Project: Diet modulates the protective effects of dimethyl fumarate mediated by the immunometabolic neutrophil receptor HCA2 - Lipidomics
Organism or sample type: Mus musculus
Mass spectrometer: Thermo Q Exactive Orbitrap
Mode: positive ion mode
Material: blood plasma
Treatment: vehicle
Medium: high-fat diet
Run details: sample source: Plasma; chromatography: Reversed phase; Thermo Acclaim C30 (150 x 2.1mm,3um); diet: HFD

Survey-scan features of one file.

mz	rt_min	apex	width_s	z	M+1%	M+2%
2372.254	11.31	5.6e6	8	-	-	-
2021.968	11.31	3.6e6	11	1	72	-
2361.281	11.31	3.3e6	17	-	-	-
786.830	11.31	2.7e6	8	-	-	-
653.548	11.31	1.3e6	15	-	-	-
1586.157	11.35	5.4e6	12	1	46	-
1586.657	11.35	4.0e6	12	-	-	-
797.593	11.35	3.9e6	27	2	90	-
2021.473	11.35	3.0e6	23	1	111	63
2034.468	11.35	1.3e6	12	-	-	-
840.582	11.35	1.2e6	12	-	-	-
1592.165	11.35	1.1e6	18	-	-	-
2397.750	11.35	1.1e6	23	-	-	-
1619.176	11.41	6.9e6	18	-	-	-
1576.127	11.41	6.7e6	12	1	119	83
1597.648	11.41	4.4e6	10	-	-	-
1662.163	11.41	4.2e6	16	1	106	55
684.559	11.41	3.8e6	10	1	55	-
790.532	11.41	3.4e6	12	1	45	-
1991.454	11.41	2.7e6	12	-	-	-
1235.375	11.41	2.5e6	16	2	138	-
1628.170	11.41	2.4e6	12	2	136	-
637.554	11.41	2.1e6	16	-	-	-
605.551	11.41	1.6e6	13	-	-	-
1568.166	11.41	1.6e6	22	-	-	-
2416.753	11.41	1.5e6	12	-	-	-
667.526	11.41	1.3e6	10	-	-	-
1640.674	11.41	1.3e6	13	-	-	-
753.613	11.41	1.2e6	44	-	-	-
1662.670	11.41	1.1e6	13	-	-	-
2448.761	11.41	1.0e6	22	-	-	-
1637.164	11.41	9.7e5	35	-	-	-
845.650	11.41	9.6e5	13	-	-	-
824.558	11.45	4.5e6	19	1	53	21
1213.378	11.45	2.5e6	13	2	159	-
1476.111	11.45	2.3e6	13	-	-	-
1269.870	11.45	1.5e6	13	-	-	-
735.571	11.45	1.3e6	36	-	-	-
689.514	11.45	1.2e6	14	-	-	-
810.091	11.45	1.1e6	13	-	-	-
